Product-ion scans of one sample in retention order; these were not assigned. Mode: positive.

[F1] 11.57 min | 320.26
302.0610 (I=100);
276.2079 (I=81);
274.0961 (I=18);
303.2007 (I=13);
278.2184 (I=10);
260.0548 (I=9);
284.1727 (I=8);
292.0861 (I=7);
132.9863 (I=6);
275.1679 (I=6);
121.1101 (I=6);
216.2261 (I=5);
287.9875 (I=5);
246.1455 (I=4);
109.0296 (I=4);
166.1017 (I=3);
231.9597 (I=3);
240.1280 (I=3);
204.1518 (I=3);
106.9930 (I=3);
218.1142 (I=3);
262.0891 (I=3)

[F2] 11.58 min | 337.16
319.1056 (I=100);
301.1584 (I=18);
291.1098 (I=16);
320.0989 (I=13);
318.2262 (I=12);
309.1868 (I=8);
293.0377 (I=6);
277.0845 (I=5);
292.1154 (I=5);
273.1180 (I=4);
148.1872 (I=4);
192.0863 (I=3);
295.1910 (I=3);
305.0493 (I=2);
265.1267 (I=2);
275.2191 (I=2);
209.1510 (I=2);
259.1812 (I=2)

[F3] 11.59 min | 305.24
200.1055 (I=100);
287.1170 (I=90);
132.0274 (I=63);
259.0576 (I=22);
180.0537 (I=16);
288.0788 (I=15);
269.1267 (I=7);
245.1258 (I=7);
262.1582 (I=7);
263.1203 (I=5);
260.0953 (I=5);
277.0828 (I=5);
261.0938 (I=4);
226.9427 (I=4);
241.0848 (I=3);
275.2813 (I=3);
257.0544 (I=3);
205.0790 (I=3);
249.0107 (I=2);
217.1386 (I=2);
242.9194 (I=2);
219.1837 (I=2)

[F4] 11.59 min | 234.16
216.0458 (I=100);
165.9769 (I=70);
192.0050 (I=20);
206.0903 (I=20);
178.0316 (I=16);
164.9893 (I=15);
217.1167 (I=15);
137.9124 (I=14);
188.1205 (I=11);
163.9791 (I=7);
191.1610 (I=7);
124.0053 (I=5);
189.9810 (I=5);
151.9546 (I=5);
174.1135 (I=4);
175.1044 (I=4);
201.9183 (I=4);
155.9877 (I=3);
100.0439 (I=2);
125.8875 (I=2);
147.1650 (I=2)

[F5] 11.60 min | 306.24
180.1014 (I=100);
288.0883 (I=25);
200.1836 (I=16);
132.0427 (I=12);
289.0296 (I=9);
201.1011 (I=4);
261.1166 (I=3);
260.1244 (I=3);
166.1031 (I=3);
262.1082 (I=3);
133.1135 (I=2)

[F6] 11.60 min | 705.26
687.1982 (I=100);
686.3827 (I=28);
695.7869 (I=27);
661.2130 (I=19);
669.3111 (I=15);
688.1581 (I=11);
577.1594 (I=10);
667.9899 (I=9);
642.4073 (I=7);
676.1789 (I=6);
696.6515 (I=6);
521.3721 (I=6);
645.4902 (I=5);
641.1978 (I=5);
590.4881 (I=5);
668.5198 (I=5);
585.0779 (I=5);
675.2549 (I=4);
643.3917 (I=4);
397.2560 (I=4);
369.2740 (I=4);
691.9846 (I=4)

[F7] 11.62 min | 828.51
811.2240 (I=100);
810.2112 (I=58);
792.3238 (I=20);
784.2081 (I=12);
809.6877 (I=10);
819.5104 (I=8);
797.9177 (I=8);
796.3530 (I=7);
766.3947 (I=6);
800.7019 (I=6);
485.0762 (I=6);
778.2380 (I=5);
767.2672 (I=5);
793.0909 (I=5);
785.3027 (I=5);
805.2604 (I=4);
396.9046 (I=4);
676.0531 (I=4);
638.9915 (I=4);
712.2811 (I=4);
428.0651 (I=3);
542.0654 (I=3)

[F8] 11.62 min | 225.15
207.0125 (I=100);
167.0179 (I=23);
165.0122 (I=17);
197.0989 (I=15);
179.0189 (I=14);
189.1010 (I=14);
208.0215 (I=7);
123.0628 (I=6);
108.9694 (I=6);
182.9634 (I=6);
149.0218 (I=5);
194.9393 (I=4);
133.1065 (I=4);
169.0434 (I=4);
182.0526 (I=4);
139.0797 (I=3);
194.0768 (I=3);
206.0746 (I=3);
208.9799 (I=3);
166.1027 (I=3);
164.1315 (I=3);
147.0823 (I=3)

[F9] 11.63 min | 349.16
331.0493 (I=100);
303.1285 (I=15);
313.1176 (I=15);
330.2759 (I=12);
332.0069 (I=9);
305.0782 (I=8);
285.1982 (I=6);
304.1214 (I=5);
317.0397 (I=5);
307.0585 (I=4);
321.1260 (I=4);
275.2268 (I=4);
267.0441 (I=3);
290.9014 (I=3);
289.0663 (I=3);
264.1523 (I=3);
293.1346 (I=3);
277.2017 (I=2);
279.2428 (I=2)

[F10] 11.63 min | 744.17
726.1862 (I=100);
725.2261 (I=88);
708.0945 (I=26);
699.3307 (I=23);
698.1001 (I=16);
663.4908 (I=15);
700.2822 (I=13);
707.4463 (I=12);
690.2435 (I=12);
712.3281 (I=10);
664.4207 (I=10);
562.1549 (I=10);
727.1411 (I=9);
671.4824 (I=8);
672.7574 (I=8);
683.2542 (I=7);
660.9103 (I=7);
681.3318 (I=6);
582.3893 (I=6);
616.0475 (I=6);
655.4825 (I=5);
436.3785 (I=5)

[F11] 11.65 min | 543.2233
525.1946 (I=100);
526.1877 (I=97);
352.1955 (I=77);
335.0769 (I=69);
498.2024 (I=51);
524.2404 (I=33);
507.2336 (I=22);
499.2064 (I=15);
497.0732 (I=12);
481.2137 (I=10);
534.0237 (I=8);
509.2298 (I=8);
515.1010 (I=8);
508.1573 (I=7);
483.1076 (I=7);
506.2337 (I=6);
489.3094 (I=6);
437.2869 (I=6);
416.2782 (I=6);
465.9853 (I=5);
511.1935 (I=5);
351.6766 (I=5)

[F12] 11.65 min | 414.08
396.1440 (I=100);
395.2481 (I=24);
268.1534 (I=24);
397.1657 (I=19);
370.1338 (I=12);
378.1429 (I=11);
378.9669 (I=10);
145.9359 (I=10);
350.9600 (I=9);
368.1613 (I=7);
193.0965 (I=7);
369.3264 (I=6);
353.0651 (I=6);
186.1008 (I=6);
265.0650 (I=5);
354.1558 (I=5);
350.0228 (I=4);
405.0534 (I=4);
386.1222 (I=3);
286.0925 (I=3);
367.2648 (I=3);
310.1598 (I=3)

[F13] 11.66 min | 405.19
387.1163 (I=100);
369.0587 (I=15);
361.2551 (I=12);
358.9983 (I=12);
377.1806 (I=10);
388.1547 (I=9);
386.2333 (I=7);
345.2663 (I=6);
341.1683 (I=6);
373.0910 (I=4);
315.2232 (I=4);
351.2615 (I=4);
347.0543 (I=4);
303.0611 (I=3);
313.3583 (I=3);
325.1663 (I=3);
342.9201 (I=3);
333.1623 (I=2);
305.0124 (I=2);
346.0692 (I=2);
299.2738 (I=2);
344.0081 (I=2)

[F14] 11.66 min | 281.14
263.0589 (I=100);
235.0115 (I=23);
245.0110 (I=16);
264.1908 (I=9);
253.0159 (I=9);
221.0235 (I=9);
237.0569 (I=9);
219.0714 (I=8);
262.1740 (I=7);
249.0254 (I=6);
239.0714 (I=5);
220.1494 (I=5);
217.0627 (I=4);
237.9762 (I=4);
162.9121 (I=3);
198.9180 (I=3);
235.8965 (I=3);
193.1151 (I=3);
167.0569 (I=3);
244.1039 (I=3);
188.9474 (I=2);
204.9406 (I=2)

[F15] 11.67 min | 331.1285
313.1049 (I=100);
303.0529 (I=23);
285.1433 (I=19);
275.1443 (I=14);
257.0391 (I=9);
271.1033 (I=6);
295.1700 (I=5);
267.0658 (I=4);
161.9607 (I=3);
314.0903 (I=3);
164.0990 (I=3);
287.0772 (I=2);
286.1523 (I=2)

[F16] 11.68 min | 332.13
314.0907 (I=100);
313.1966 (I=17);
304.1294 (I=15);
286.0314 (I=15);
315.1071 (I=14);
288.1852 (I=10);
296.1831 (I=8);
276.1210 (I=8);
271.9971 (I=8);
287.1320 (I=6);
257.9884 (I=5);
285.1313 (I=5);
303.1191 (I=4);
268.0615 (I=4);
275.1518 (I=4);
269.0806 (I=4);
290.1540 (I=4);
161.9192 (I=4);
299.9537 (I=3);
289.0830 (I=3);
257.1296 (I=3);
297.0455 (I=2)

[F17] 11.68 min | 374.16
356.1505 (I=100);
355.2486 (I=17);
233.1345 (I=16);
357.1735 (I=15);
339.0749 (I=15);
338.2085 (I=13);
330.1836 (I=7);
328.1362 (I=6);
321.0920 (I=6);
329.0015 (I=5);
312.2552 (I=4);
311.0925 (I=4);
342.1479 (I=3);
300.0507 (I=3);
337.1657 (I=3);
331.2070 (I=3);
344.0922 (I=3);
187.1078 (I=2);
320.2367 (I=2);
318.1213 (I=2);
365.7111 (I=2);
215.0824 (I=2)

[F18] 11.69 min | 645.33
627.1307 (I=100);
628.1469 (I=29);
601.1500 (I=19);
609.1757 (I=18);
583.2428 (I=11);
626.2991 (I=9);
599.9645 (I=8);
612.9445 (I=6);
565.1260 (I=6);
587.3248 (I=6);
599.0596 (I=5);
461.3719 (I=4);
614.0805 (I=4);
602.1031 (I=4);
582.1342 (I=4);
563.2497 (I=4);
610.0962 (I=4);
585.4924 (I=4);
446.0851 (I=4);
591.4254 (I=3);
586.2220 (I=3);
486.3181 (I=3)

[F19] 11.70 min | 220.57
203.0058 (I=100);
202.0789 (I=92);
178.1198 (I=20);
175.1091 (I=19);
174.0613 (I=19);
192.0491 (I=17);
178.9558 (I=15);
204.2081 (I=12);
193.1296 (I=11);
177.1075 (I=10);
162.1192 (I=8);
176.0953 (I=8);
165.0451 (I=7);
185.0463 (I=5);
164.0857 (I=5);
163.0491 (I=5);
137.0207 (I=5);
160.9836 (I=5);
151.0005 (I=5);
206.2511 (I=5);
160.1355 (I=4);
188.8869 (I=4)

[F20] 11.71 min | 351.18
333.0353 (I=100);
305.1574 (I=19);
334.0811 (I=16);
315.1082 (I=15);
332.2070 (I=9);
297.1414 (I=6);
306.9668 (I=6);
323.0037 (I=5);
289.1784 (I=5);
287.0900 (I=5);
306.0566 (I=5);
292.9574 (I=4);
273.1212 (I=3);
290.9551 (I=3);
261.2484 (I=2);
308.1869 (I=2);
271.0934 (I=2);
316.0979 (I=2)

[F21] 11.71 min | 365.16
347.1440 (I=100);
346.2346 (I=20);
321.1566 (I=14);
348.1086 (I=13);
319.2093 (I=10);
329.0465 (I=8);
301.0704 (I=6);
320.1673 (I=5);
333.1220 (I=5);
305.1284 (I=5);
328.2104 (I=4);
286.9655 (I=4);
303.2332 (I=3);
304.2687 (I=3);
365.1613 (I=3);
258.9726 (I=3);
330.2163 (I=2);
283.1989 (I=2)

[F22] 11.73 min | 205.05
187.0213 (I=100);
161.0338 (I=72);
177.0558 (I=45);
159.0057 (I=40);
163.0203 (I=25);
144.9820 (I=23);
187.9440 (I=13);
94.9874 (I=11);
168.9993 (I=8);
156.8826 (I=7);
109.0875 (I=7);
122.9390 (I=7);
121.1110 (I=6);
137.0418 (I=5);
140.9850 (I=5);
164.1990 (I=4);
190.0763 (I=4);
92.9373 (I=4);
135.1216 (I=4);
149.1384 (I=4);
111.0286 (I=3);
146.8389 (I=3)

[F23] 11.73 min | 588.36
570.3071 (I=100);
543.1882 (I=66);
571.1973 (I=41);
349.2621 (I=41);
393.1061 (I=26);
305.1457 (I=25);
283.2377 (I=16);
552.2077 (I=15);
569.6454 (I=11);
544.1965 (I=9);
579.2021 (I=9);
542.4818 (I=8);
261.0402 (I=7);
526.0949 (I=7);
510.1486 (I=6);
525.2017 (I=6);
552.7602 (I=6);
553.3182 (I=6);
239.0519 (I=5);
545.5070 (I=5);
524.4025 (I=5);
460.0896 (I=5)

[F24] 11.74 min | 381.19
363.0966 (I=100);
345.1334 (I=20);
335.1510 (I=15);
364.0630 (I=12);
353.0508 (I=8);
337.2277 (I=8);
317.1283 (I=6);
321.1913 (I=5);
319.1584 (I=4);
335.9794 (I=3);
322.2393 (I=3);
333.1484 (I=3);
338.1330 (I=2);
301.1480 (I=2);
320.0495 (I=2);
371.8883 (I=2);
293.1941 (I=2);
310.2868 (I=2);
232.7866 (I=2);
302.8036 (I=2)

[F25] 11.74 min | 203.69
185.9811 (I=100);
125.9493 (I=42);
185.0509 (I=34);
175.1364 (I=22);
161.0443 (I=20);
176.0311 (I=19);
168.0524 (I=17);
162.1430 (I=12);
138.0897 (I=10);
187.0767 (I=9);
143.9758 (I=7);
148.0512 (I=7);
159.1240 (I=6);
145.1266 (I=5);
157.1366 (I=5);
147.0779 (I=5);
162.9958 (I=5);
172.0090 (I=4);
158.0105 (I=4);
149.9872 (I=3);
143.1117 (I=3);
132.0392 (I=3)

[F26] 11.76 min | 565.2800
547.2089 (I=100);
546.3777 (I=45);
548.2490 (I=30);
389.1034 (I=30);
521.1860 (I=20);
345.1851 (I=14);
529.1345 (I=13);
433.2670 (I=13);
530.0204 (I=11);
520.1066 (I=9);
502.1340 (I=8);
519.0788 (I=7);
503.1470 (I=7);
477.2887 (I=7);
475.1607 (I=6);
501.2057 (I=6);
505.1808 (I=6);
522.1439 (I=5);
287.2646 (I=5);
428.2912 (I=5);
390.2195 (I=4);
243.1577 (I=4)

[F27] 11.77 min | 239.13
221.0255 (I=100);
193.0525 (I=15);
195.0709 (I=14);
211.0391 (I=10);
222.0285 (I=9);
203.1638 (I=8);
179.1294 (I=7);
133.1139 (I=7);
137.0854 (I=5);
183.0586 (I=5);
124.9992 (I=5);
196.9551 (I=4);
153.0239 (I=4);
161.0499 (I=4);
177.1430 (I=3);
194.0730 (I=3);
165.1230 (I=3);
175.1223 (I=3);
163.1210 (I=3);
181.1298 (I=2);
167.0705 (I=2);
207.0032 (I=2)

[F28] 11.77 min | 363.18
345.1063 (I=100);
327.0945 (I=14);
346.0747 (I=14);
344.2201 (I=13);
317.0744 (I=13);
328.1828 (I=7);
319.0816 (I=6);
335.0544 (I=5);
320.2459 (I=5);
303.2062 (I=5);
298.9428 (I=4);
318.0857 (I=4);
331.0682 (I=3);
301.1575 (I=3);
300.1962 (I=3);
309.1733 (I=3);
302.1591 (I=3);
233.1589 (I=3);
219.0814 (I=3);
326.2292 (I=3);
321.1302 (I=2);
304.0343 (I=2)

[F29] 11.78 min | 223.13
205.0462 (I=100);
176.9225 (I=17);
162.8933 (I=13);
195.1039 (I=12);
181.0961 (I=9);
205.9867 (I=7);
204.1850 (I=6);
164.8888 (I=6);
178.0091 (I=5);
149.0504 (I=5);
187.1987 (I=4);
191.1035 (I=4);
179.8596 (I=4);
179.1579 (I=3);
208.0330 (I=3);
147.0718 (I=3);
139.0119 (I=3);
152.0291 (I=2);
165.9814 (I=2);
181.9771 (I=2);
193.1499 (I=2);
145.1023 (I=2)

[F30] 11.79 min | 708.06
690.1451 (I=100);
689.2216 (I=83);
690.8701 (I=19);
663.1912 (I=18);
672.1671 (I=17);
664.1871 (I=17);
645.9885 (I=12);
626.0855 (I=12);
635.2957 (I=7);
578.2635 (I=6);
662.1798 (I=6);
619.0263 (I=5);
671.2764 (I=5);
655.2358 (I=5);
429.7903 (I=5);
326.9576 (I=5);
498.1227 (I=4);
645.2596 (I=4);
501.1862 (I=4);
531.4995 (I=4);
648.1436 (I=4);
613.2131 (I=4)

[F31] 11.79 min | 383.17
365.0768 (I=100);
347.0852 (I=24);
366.1527 (I=14);
337.0615 (I=10);
339.1236 (I=9);
355.1122 (I=9);
309.3090 (I=6);
323.1411 (I=5);
338.1121 (I=5);
319.0262 (I=4);
341.2178 (I=4);
353.1917 (I=4);
364.3819 (I=3);
227.2260 (I=3);
278.1047 (I=3);
363.2664 (I=3);
340.0719 (I=3);
181.0606 (I=3);
257.1545 (I=3);
320.9472 (I=3);
373.6506 (I=3);
325.0672 (I=3)

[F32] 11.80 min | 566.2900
548.1960 (I=100);
549.1255 (I=44);
566.2823 (I=36);
547.2960 (I=32);
389.1571 (I=21);
530.1580 (I=19);
522.1266 (I=11);
531.0431 (I=10);
345.2032 (I=10);
504.1014 (I=10);
486.2861 (I=8);
521.2386 (I=6);
390.1778 (I=5);
529.3224 (I=5);
434.3369 (I=5);
533.9812 (I=5);
505.1800 (I=5);
436.1623 (I=4);
503.2627 (I=4);
477.3298 (I=4);
507.2312 (I=4);
485.0148 (I=4)

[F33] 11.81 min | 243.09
172.0142 (I=100);
197.9796 (I=78);
199.9914 (I=78);
225.9952 (I=43);
225.0962 (I=33);
216.0608 (I=16);
197.1443 (I=6);
215.0896 (I=6);
224.2068 (I=5);
206.9734 (I=4);
201.0653 (I=3);
199.1228 (I=3);
211.1557 (I=2);
169.1343 (I=2)

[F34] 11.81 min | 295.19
277.0611 (I=100);
249.0178 (I=16);
259.0618 (I=14);
277.9623 (I=10);
231.0102 (I=6);
251.1075 (I=4);
266.9870 (I=4);
276.1957 (I=4);
235.0239 (I=4);
233.0597 (I=4);
250.0483 (I=3);
217.2495 (I=3);
221.2158 (I=2);
252.8791 (I=2);
202.8146 (I=2)

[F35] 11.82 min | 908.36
890.2643 (I=100);
889.5909 (I=50);
864.2550 (I=34);
790.3055 (I=25);
872.2874 (I=22);
844.9246 (I=19);
854.1493 (I=18);
871.2319 (I=14);
863.5494 (I=13);
889.0027 (I=12);
660.5132 (I=12);
890.9266 (I=11);
562.4190 (I=11);
800.4596 (I=11);
762.2256 (I=11);
875.6010 (I=11);
836.2044 (I=10);
557.0576 (I=10);
828.4392 (I=9);
842.2277 (I=9);
868.4681 (I=9);
883.7381 (I=9)

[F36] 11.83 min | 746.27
728.1111 (I=100);
729.1096 (I=18);
710.1710 (I=17);
684.4846 (I=13);
702.3174 (I=10);
737.0262 (I=10);
727.1550 (I=10);
737.7294 (I=8);
686.3519 (I=8);
656.3158 (I=7);
700.1984 (I=7);
499.3529 (I=7);
722.8140 (I=7);
696.3660 (I=7);
697.2142 (I=6);
709.5170 (I=6);
701.7144 (I=5);
692.2447 (I=5);
718.2482 (I=5);
675.0018 (I=5);
682.5253 (I=5);
618.0472 (I=5)

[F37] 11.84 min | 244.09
173.0518 (I=100);
200.9923 (I=97);
199.0127 (I=92);
226.9465 (I=79);
225.9761 (I=67);
172.0712 (I=38);
197.9908 (I=27);
199.9888 (I=25);
216.0276 (I=23);
216.9277 (I=14);
202.0782 (I=7);
184.0697 (I=5);
185.2095 (I=4);
212.0431 (I=4);
225.2243 (I=4)

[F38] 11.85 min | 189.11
171.0092 (I=100);
147.9048 (I=18);
161.0833 (I=17);
146.9566 (I=16);
142.9942 (I=12);
171.9503 (I=10);
133.0565 (I=9);
144.9938 (I=5);
119.0296 (I=4);
159.2025 (I=4);
127.0207 (I=4);
168.9233 (I=3);
167.9680 (I=3);
129.0187 (I=2);
130.0701 (I=2)

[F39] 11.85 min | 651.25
633.3314 (I=100);
632.8077 (I=99);
615.1167 (I=33);
634.1307 (I=26);
607.2105 (I=23);
632.0295 (I=18);
597.0817 (I=9);
619.0374 (I=9);
621.8861 (I=8);
588.2352 (I=8);
589.3429 (I=7);
614.0253 (I=6);
587.5056 (I=6);
569.3409 (I=6);
624.2293 (I=6);
523.0585 (I=6);
604.8180 (I=6);
605.3450 (I=6);
590.2216 (I=5);
604.2700 (I=5);
571.2268 (I=5);
592.1955 (I=5)

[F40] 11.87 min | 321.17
303.0117 (I=100);
275.1796 (I=16);
285.0911 (I=12);
259.1898 (I=6);
289.0119 (I=5);
261.0955 (I=5);
243.1014 (I=4);
293.1147 (I=4);
276.0797 (I=4);
277.1092 (I=3);
265.1614 (I=3);
304.1557 (I=3);
245.0495 (I=3);
279.1829 (I=3);
203.1117 (I=3);
148.0761 (I=2);
204.9721 (I=2);
258.2328 (I=2);
257.2351 (I=2);
233.1965 (I=2)

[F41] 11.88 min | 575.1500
557.0596 (I=100);
556.2412 (I=54);
539.2348 (I=21);
558.0159 (I=20);
539.9948 (I=11);
529.2425 (I=11);
538.1794 (I=10);
565.5311 (I=10);
531.2679 (I=10);
530.1240 (I=8);
543.1523 (I=8);
515.0555 (I=8);
528.3315 (I=7);
512.0986 (I=7);
445.1728 (I=6);
521.3431 (I=5);
433.2662 (I=5);
542.3152 (I=5);
547.2307 (I=5);
493.2162 (I=4);
480.0915 (I=3);
495.2241 (I=3)

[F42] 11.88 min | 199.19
180.9546 (I=100);
171.1207 (I=30);
157.9214 (I=15);
163.1940 (I=14);
154.9945 (I=13);
121.0830 (I=12);
139.1584 (I=12);
157.1091 (I=11);
128.9819 (I=11);
122.0569 (I=10);
153.1010 (I=9);
135.0851 (I=9);
98.0601 (I=8);
115.0196 (I=6);
96.9629 (I=6);
182.1014 (I=6);
83.0242 (I=5);
95.9717 (I=5);
80.9877 (I=5);
143.0943 (I=5);
83.9429 (I=5);
166.9987 (I=5)

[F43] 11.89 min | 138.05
95.8576 (I=100);
109.9446 (I=54);
119.9499 (I=50);
121.0632 (I=18);
94.9424 (I=13);
82.0314 (I=6);
69.0231 (I=3)

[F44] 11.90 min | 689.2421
671.1705 (I=100);
670.2291 (I=50);
652.9286 (I=32);
645.4000 (I=27);
643.2651 (I=15);
624.8959 (I=15);
626.2244 (I=10);
654.1600 (I=9);
635.1409 (I=8);
627.1541 (I=8);
679.4955 (I=8);
642.3964 (I=6);
616.6143 (I=6);
578.4478 (I=6);
628.3492 (I=6);
644.5698 (I=5);
657.9974 (I=5);
656.3834 (I=5);
615.0465 (I=5);
570.3043 (I=4);
560.3410 (I=4);
582.9189 (I=4)

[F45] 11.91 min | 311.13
293.0177 (I=100);
265.0366 (I=20);
275.2031 (I=11);
283.2143 (I=6);
294.2224 (I=5);
269.1951 (I=5);
251.0308 (I=4);
267.1492 (I=2);
238.9720 (I=2)

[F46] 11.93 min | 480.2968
436.2713 (I=100);
462.1157 (I=98);
463.2159 (I=40);
437.2920 (I=27);
445.0190 (I=22);
461.2852 (I=17);
418.3083 (I=13);
444.1757 (I=11);
394.2380 (I=10);
471.4088 (I=6);
435.3293 (I=6);
443.3087 (I=6);
434.1254 (I=5);
417.2658 (I=5);
406.3299 (I=5);
426.1229 (I=5);
420.1691 (I=4);
381.3126 (I=4);
439.0793 (I=4);
401.0850 (I=4);
400.3120 (I=3);
419.1590 (I=3)

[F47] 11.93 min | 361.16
343.0357 (I=100);
315.0803 (I=19);
297.0150 (I=14);
344.0793 (I=11);
333.1642 (I=8);
342.1630 (I=7);
317.0742 (I=5);
325.1035 (I=4);
299.0088 (I=4);
300.9789 (I=3);
329.1273 (I=3);
316.0515 (I=3);
281.0047 (I=2);
273.0149 (I=2);
289.1253 (I=2)

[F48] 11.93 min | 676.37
658.2386 (I=100);
659.1387 (I=41);
640.3528 (I=31);
632.4007 (I=21);
641.1051 (I=21);
666.8398 (I=17);
657.4174 (I=16);
614.2498 (I=13);
644.1863 (I=13);
647.2215 (I=7);
459.2688 (I=6);
667.3905 (I=6);
626.5573 (I=6);
575.6964 (I=5);
596.1640 (I=5);
616.2272 (I=5);
622.1994 (I=5);
548.3928 (I=5);
633.5494 (I=5);
631.2917 (I=5);
491.2565 (I=5);
660.1687 (I=4)

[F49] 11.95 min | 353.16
335.1086 (I=100);
334.2434 (I=15);
306.9873 (I=12);
316.9788 (I=11);
336.1137 (I=9);
309.0849 (I=8);
325.0710 (I=7);
307.9951 (I=5);
289.1455 (I=5);
321.0698 (I=5);
293.0569 (I=4);
294.9463 (I=4);
225.2028 (I=3);
326.1266 (I=3);
310.0770 (I=3);
271.1948 (I=2);
312.0305 (I=2)

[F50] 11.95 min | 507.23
489.1162 (I=100);
488.1454 (I=20);
471.1200 (I=18);
490.0710 (I=15);
463.1641 (I=14);
461.0921 (I=8);
447.1516 (I=7);
475.1628 (I=7);
464.1101 (I=6);
472.1344 (I=6);
498.3224 (I=5);
445.2880 (I=4);
413.0940 (I=3);
379.2970 (I=3);
417.3137 (I=3);
479.1041 (I=3);
444.3774 (I=3);
443.0748 (I=3);
478.4000 (I=3);
401.1199 (I=3);
507.2250 (I=3);
476.2525 (I=3)

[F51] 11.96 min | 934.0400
915.0604 (I=100);
916.1408 (I=64);
915.6301 (I=36);
871.3805 (I=26);
897.2623 (I=25);
885.2526 (I=20);
903.6559 (I=17);
854.0884 (I=17);
889.6490 (I=16);
806.1317 (I=14);
901.2387 (I=13);
889.1435 (I=13);
909.9965 (I=13);
669.2485 (I=11);
917.2177 (I=11);
898.4818 (I=11);
884.1935 (I=10);
867.2178 (I=10);
853.5720 (I=9);
897.9158 (I=9);
316.0669 (I=8);
621.8672 (I=8)

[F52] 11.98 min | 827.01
808.2613 (I=100);
809.2520 (I=72);
765.2141 (I=13);
790.1404 (I=11);
764.4931 (I=10);
790.9172 (I=9);
782.1883 (I=7);
799.5126 (I=7);
781.2136 (I=7);
513.1716 (I=7);
697.4606 (I=7);
783.2442 (I=6);
772.1883 (I=6);
651.5731 (I=6);
816.7432 (I=6);
710.1887 (I=5);
684.8543 (I=5);
720.4538 (I=5);
780.3729 (I=5);
747.1243 (I=5);
766.2280 (I=4);
687.8756 (I=4)

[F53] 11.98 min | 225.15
206.9658 (I=100);
188.9973 (I=13);
164.9246 (I=8);
179.0483 (I=7);
197.0151 (I=7);
149.0518 (I=7);
183.1290 (I=4);
147.1416 (I=4);
136.9841 (I=4);
181.0415 (I=3);
208.0624 (I=3);
166.9986 (I=3);
193.0436 (I=2)

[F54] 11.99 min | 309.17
291.0731 (I=100);
262.2071 (I=34);
263.1317 (I=21);
290.2114 (I=19);
273.1851 (I=19);
174.9749 (I=15);
116.9236 (I=12);
292.0369 (I=10);
249.1932 (I=9);
281.0733 (I=9);
245.0242 (I=8);
264.0757 (I=5);
233.1154 (I=5);
266.2328 (I=4);
251.1212 (I=4);
193.0207 (I=3);
277.1582 (I=3);
267.1571 (I=3);
137.9641 (I=3);
182.0928 (I=3);
219.2347 (I=3);
265.2812 (I=3)

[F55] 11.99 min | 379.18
361.1284 (I=100);
360.3078 (I=18);
343.0714 (I=17);
362.1326 (I=12);
333.0546 (I=12);
335.1740 (I=7);
315.0052 (I=6);
334.0628 (I=6);
325.1497 (I=5);
319.1230 (I=4);
317.1762 (I=3);
289.0319 (I=3);
309.2409 (I=3);
342.2638 (I=3);
307.1525 (I=3);
351.0733 (I=3);
332.2510 (I=2);
301.0467 (I=2);
370.2485 (I=2)

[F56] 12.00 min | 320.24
216.1315 (I=100);
260.1141 (I=85);
278.1298 (I=72);
156.0614 (I=40);
302.0997 (I=39);
218.0087 (I=17);
174.0620 (I=10);
276.1512 (I=10);
284.1935 (I=6);
303.1271 (I=6);
274.0161 (I=5);
158.1573 (I=5);
102.8858 (I=3);
258.1628 (I=3)

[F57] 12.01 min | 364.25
346.1285 (I=100);
346.9603 (I=42);
140.0758 (I=25);
320.1647 (I=20);
328.1324 (I=14);
207.0947 (I=12);
318.1387 (I=12);
179.0417 (I=11);
319.1033 (I=10);
329.1070 (I=8);
336.1794 (I=6);
304.1130 (I=5);
300.2158 (I=5);
332.1468 (I=5);
355.1205 (I=4);
302.1864 (I=4);
310.2256 (I=4);
301.2171 (I=4);
321.3893 (I=3);
206.0925 (I=3);
345.0947 (I=3);
333.1616 (I=3)

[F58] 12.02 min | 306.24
288.1035 (I=100);
289.0635 (I=46);
260.0706 (I=20);
140.1350 (I=19);
270.2148 (I=12);
203.0815 (I=12);
261.9463 (I=10);
261.1176 (I=8);
274.1248 (I=8);
278.1998 (I=7);
250.2644 (I=6);
246.0325 (I=5);
221.1265 (I=5);
248.0629 (I=5);
217.1643 (I=5);
242.1277 (I=4);
107.0514 (I=4);
276.1962 (I=4);
205.1798 (I=4);
176.1343 (I=4);
180.1730 (I=4);
164.0069 (I=4)

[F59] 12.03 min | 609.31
591.1456 (I=100);
592.1368 (I=37);
389.2740 (I=22);
433.3742 (I=20);
572.9707 (I=15);
573.9993 (I=11);
521.3908 (I=10);
564.6719 (I=9);
477.2462 (I=9);
570.4481 (I=8);
565.3870 (I=8);
590.3679 (I=8);
599.6516 (I=8);
562.8253 (I=7);
439.2647 (I=6);
566.3741 (I=6);
537.1840 (I=6);
549.0150 (I=6);
305.1365 (I=6);
554.8218 (I=6);
547.4606 (I=6);
563.5986 (I=6)

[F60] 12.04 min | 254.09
236.0526 (I=100);
180.0166 (I=19);
158.0028 (I=14);
237.0854 (I=11);
234.9877 (I=9);
114.8658 (I=9);
162.0228 (I=6);
129.9838 (I=5);
208.1152 (I=5);
194.0492 (I=5);
226.1407 (I=4);
148.1350 (I=3);
87.9601 (I=3);
102.0824 (I=2);
218.0088 (I=2);
217.2022 (I=2);
209.0332 (I=2)

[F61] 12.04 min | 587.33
569.0851 (I=100);
570.2289 (I=22);
551.2782 (I=20);
393.0801 (I=19);
543.2941 (I=18);
568.3406 (I=12);
349.0369 (I=7);
437.0661 (I=7);
283.0775 (I=6);
555.0433 (I=5);
525.3731 (I=5);
424.3160 (I=4);
541.1202 (I=4);
559.2770 (I=4);
541.9520 (I=4);
571.1780 (I=4);
552.1395 (I=4);
577.8943 (I=4);
542.6735 (I=4);
239.0948 (I=3);
172.8840 (I=3);
507.4179 (I=3)

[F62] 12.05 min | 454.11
436.1409 (I=100);
435.1146 (I=63);
326.1744 (I=50);
437.0114 (I=29);
419.0539 (I=19);
418.0242 (I=17);
408.0438 (I=12);
409.0727 (I=11);
394.1635 (I=10);
410.1664 (I=9);
417.0508 (I=8);
426.3736 (I=7);
391.1986 (I=7);
308.2201 (I=6);
422.0742 (I=6);
444.4485 (I=6);
406.8876 (I=6);
393.0289 (I=6);
266.2028 (I=5);
389.1579 (I=5);
400.2596 (I=4);
374.2010 (I=4)

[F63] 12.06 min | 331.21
313.1168 (I=100);
285.1235 (I=13);
314.0112 (I=13);
295.0799 (I=10);
287.0965 (I=7);
303.2758 (I=6);
273.1692 (I=4);
268.8471 (I=4);
271.2221 (I=3);
267.1282 (I=3);
285.9343 (I=3);
316.1075 (I=3);
238.9955 (I=3);
272.2208 (I=2);
289.0884 (I=2);
256.9930 (I=2);
296.1202 (I=2);
249.1581 (I=2);
312.1855 (I=2)

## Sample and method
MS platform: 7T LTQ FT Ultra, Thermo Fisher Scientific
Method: reverse phase LC, positive ESI, FT-ICR
Run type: pooled QC
Project: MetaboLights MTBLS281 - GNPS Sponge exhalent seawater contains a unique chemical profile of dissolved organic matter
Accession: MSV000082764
